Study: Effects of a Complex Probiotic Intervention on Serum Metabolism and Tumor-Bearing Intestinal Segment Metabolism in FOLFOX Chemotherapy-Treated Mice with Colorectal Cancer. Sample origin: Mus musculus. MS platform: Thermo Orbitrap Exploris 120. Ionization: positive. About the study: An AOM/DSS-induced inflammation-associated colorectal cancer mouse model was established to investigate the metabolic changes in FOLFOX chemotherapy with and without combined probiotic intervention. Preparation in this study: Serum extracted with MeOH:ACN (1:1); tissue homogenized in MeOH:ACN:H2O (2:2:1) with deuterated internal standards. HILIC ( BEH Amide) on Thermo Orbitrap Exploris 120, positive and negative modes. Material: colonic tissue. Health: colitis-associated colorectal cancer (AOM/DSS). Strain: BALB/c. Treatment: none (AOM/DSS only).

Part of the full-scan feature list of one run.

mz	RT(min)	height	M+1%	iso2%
154.097	1.60	1.9e5	-	-
825.684	1.60	1.7e5	-	-
244.190	1.60	1.4e5	-	-
920.584	1.60	1.3e5	-	-
112.087	1.60	1.2e5	-	-
90.410	1.61	2.2e6	-	-
851.638	1.61	1.8e6	56	23
90.521	1.61	1.1e6	-	-
81.619	1.61	9.1e5	-	-
357.347	1.61	4.1e5	-	-
225.090	1.61	4.1e5	-	-
90.633	1.61	2.3e5	-	-
823.660	1.61	2.1e5	-	-
837.620	1.61	1.9e5	-	-
196.083	1.61	1.7e5	-	-
438.297	1.61	1.3e5	-	-
186.112	1.61	1.3e5	-	-
104.070	1.61	1.2e5	-	-
90.186	1.62	2.3e6	-	-
849.624	1.62	1.9e6	57	-
807.636	1.62	8.7e5	-	-
312.130	1.62	8.3e5	-	-
720.552	1.62	8.2e5	-	-
78.399	1.62	7.4e5	-	-
747.571	1.62	5.1e5	-	-
113.071	1.62	3.9e5	-	-
81.731	1.62	3.7e5	-	-
182.048	1.62	3.1e5	-	-
452.313	1.62	2.8e5	-	-
89.962	1.62	2.6e5	-	-
384.310	1.62	2.5e5	-	-
219.076	1.62	2.5e5	-	-
180.088	1.62	2.4e5	-	-
722.596	1.62	2.2e5	-	-
821.650	1.62	1.6e5	-	-
170.129	1.62	1.3e5	-	-
707.596	1.63	2.0e6	17	-
720.590	1.63	1.5e6	-	-
718.537	1.63	9.6e5	-	-
797.653	1.63	5.8e5	53	-
464.386	1.63	5.7e5	28	-
394.295	1.63	4.2e5	-	-
78.511	1.63	3.7e5	-	-
87.295	1.63	3.3e5	-	-
831.635	1.63	3.0e5	62	-
590.454	1.63	2.9e5	-	-
823.607	1.63	2.9e5	72	-
847.609	1.63	2.7e5	53	-
580.360	1.63	2.7e5	-	-
87.407	1.63	1.6e5	-	-
84.064	1.63	1.4e5	-	-
244.129	1.63	1.4e5	-	-
183.061	1.64	8.8e5	-	-
396.311	1.64	5.9e5	-	-
771.638	1.64	4.8e5	-	-
805.621	1.64	2.8e5	-	-
821.592	1.64	2.3e5	74	-
329.182	1.64	1.9e5	-	-
87.071	1.64	1.9e5	-	-
676.527	1.64	1.5e5	-	-
705.671	1.64	1.4e5	-	-
708.544	1.64	1.3e5	-	-
330.238	1.64	1.3e5	-	-
431.275	1.64	1.3e5	-	-
112.050	1.65	1.5e6	-	-
781.624	1.65	7.0e5	50	-
335.127	1.65	5.1e5	-	-
380.185	1.65	4.3e5	-	-
773.654	1.65	3.5e5	47	-
691.575	1.65	2.0e5	-	-
825.619	1.65	1.8e5	-	-
227.114	1.65	1.6e5	-	-
381.311	1.65	1.5e5	-	-
83.060	1.66	2.2e6	-	-
795.573	1.66	5.5e5	-	-
797.587	1.66	5.1e5	43	-
102.091	1.66	4.0e5	-	-
84.181	1.66	3.4e5	-	-
358.295	1.66	3.2e5	-	-
293.059	1.66	3.2e5	-	-
123.941	1.66	2.4e5	-	-
281.098	1.66	2.4e5	-	-
84.405	1.66	2.2e5	-	-
416.300	1.66	2.0e5	-	-
199.107	1.66	1.9e5	-	-
247.074	1.66	1.8e5	-	-
84.292	1.66	1.4e5	-	-
171.091	1.66	1.3e5	-	-
370.295	1.67	1.5e6	23	-
166.072	1.67	1.1e6	-	-
392.279	1.67	5.8e5	-	-
562.423	1.67	4.8e5	31	-
779.608	1.67	4.0e5	-	-
415.291	1.67	3.2e5	-	-
677.560	1.67	2.7e5	-	-
89.115	1.67	2.2e5	-	-
336.070	1.67	1.4e5	-	-
304.150	1.67	1.3e5	-	-
209.165	1.67	1.2e5	-	-
264.107	1.69	2.3e6	10	-
298.114	1.69	1.6e6	-	-
745.621	1.69	1.2e6	-	-
743.606	1.69	7.0e5	-	-
81.066	1.69	6.5e5	-	-
302.063	1.69	5.1e5	-	-
286.089	1.69	4.9e5	-	-
184.003	1.69	4.6e5	-	-
436.355	1.69	4.0e5	-	-
168.025	1.69	3.4e5	-	-
267.072	1.69	3.3e5	-	-
107.967	1.69	3.2e5	-	-
418.316	1.69	2.9e5	-	-
854.553	1.69	2.5e5	-	-
158.972	1.69	2.1e5	-	-
336.138	1.69	2.1e5	-	-
337.237	1.69	1.6e5	-	-
132.077	1.69	1.2e5	-	-
753.592	1.70	2.0e6	60	15
548.407	1.70	1.2e6	36	-
379.295	1.70	1.0e6	34	-
767.544	1.70	9.9e5	-	-
81.402	1.70	9.5e5	-	-
751.575	1.70	8.5e5	-	-
536.406	1.70	4.1e5	38	-
70.029	1.70	2.7e5	-	-
598.387	1.70	2.6e5	-	-
388.226	1.70	2.6e5	-	-
81.290	1.71	2.2e6	-	-
329.149	1.71	1.7e6	18	-
329.316	1.71	6.1e5	-	-
115.086	1.71	4.0e5	-	-
368.279	1.71	4.0e5	-	-
81.178	1.71	3.8e5	-	-
600.401	1.71	2.5e5	-	-
81.513	1.71	1.9e5	-	-
534.392	1.72	1.2e6	33	-
715.572	1.72	1.0e6	-	-
167.048	1.72	7.9e5	-	-
199.999	1.72	7.1e5	-	-
166.051	1.72	6.2e5	-	-
522.392	1.72	4.3e5	-	-
302.214	1.72	3.7e5	-	-
546.390	1.72	3.2e5	-	-
79.733	1.72	2.8e5	-	-
596.372	1.72	2.4e5	-	-
792.625	1.72	1.6e5	-	-
77.951	1.73	2.1e6	-	-
722.547	1.73	1.3e6	71	-
739.513	1.73	1.1e6	-	-
1065.848	1.73	9.4e5	126	-
728.559	1.73	8.6e5	-	-
80.618	1.73	8.3e5	-	-
726.056	1.73	7.0e5	-	-
158.012	1.73	6.7e5	-	-
82.393	1.73	5.7e5	-	-
716.060	1.73	5.1e5	66	-
1085.329	1.73	4.9e5	-	-
391.777	1.73	4.5e5	-	-
175.896	1.73	4.1e5	-	-
826.506	1.73	3.8e5	-	-
80.729	1.73	3.5e5	-	-
704.064	1.73	3.2e5	-	-
371.264	1.73	3.1e5	-	-
810.532	1.73	2.8e5	42	-
304.165	1.73	2.7e5	-	-
82.504	1.73	2.5e5	-	-
412.291	1.73	2.5e5	-	-
1004.628	1.73	2.3e5	-	-
160.045	1.73	1.5e5	-	-
152.056	1.73	1.3e5	-	-
704.513	1.74	1.8e6	-	-
723.543	1.74	1.7e6	-	-
714.561	1.74	1.4e6	113	-
78.063	1.74	8.9e5	-	-
532.376	1.74	8.5e5	-	-
87.044	1.74	7.8e5	-	-
383.789	1.74	4.6e5	-	-
988.653	1.74	3.2e5	94	-
804.518	1.74	2.1e5	-	-
687.541	1.74	2.0e5	-	-
842.479	1.74	2.0e5	-	-
176.146	1.74	1.9e5	-	-
530.359	1.75	1.6e6	24	-
590.320	1.75	1.1e6	-	-
606.294	1.75	1.0e6	-	-
550.385	1.75	6.1e5	-	-
518.360	1.75	6.0e5	-	-
711.542	1.75	5.7e5	-	-
76.618	1.75	5.2e5	-	-
785.584	1.75	3.0e5	-	-
139.988	1.75	2.4e5	-	-
157.975	1.75	2.0e5	-	-
634.480	1.75	1.9e5	-	-
185.059	1.75	1.6e5	-	-
290.269	1.75	1.5e5	-	-
356.279	1.75	1.3e5	-	-
528.342	1.76	2.3e6	27	-
344.279	1.76	2.3e6	23	-
178.134	1.76	1.8e6	-	-
147.091	1.76	1.1e6	-	-
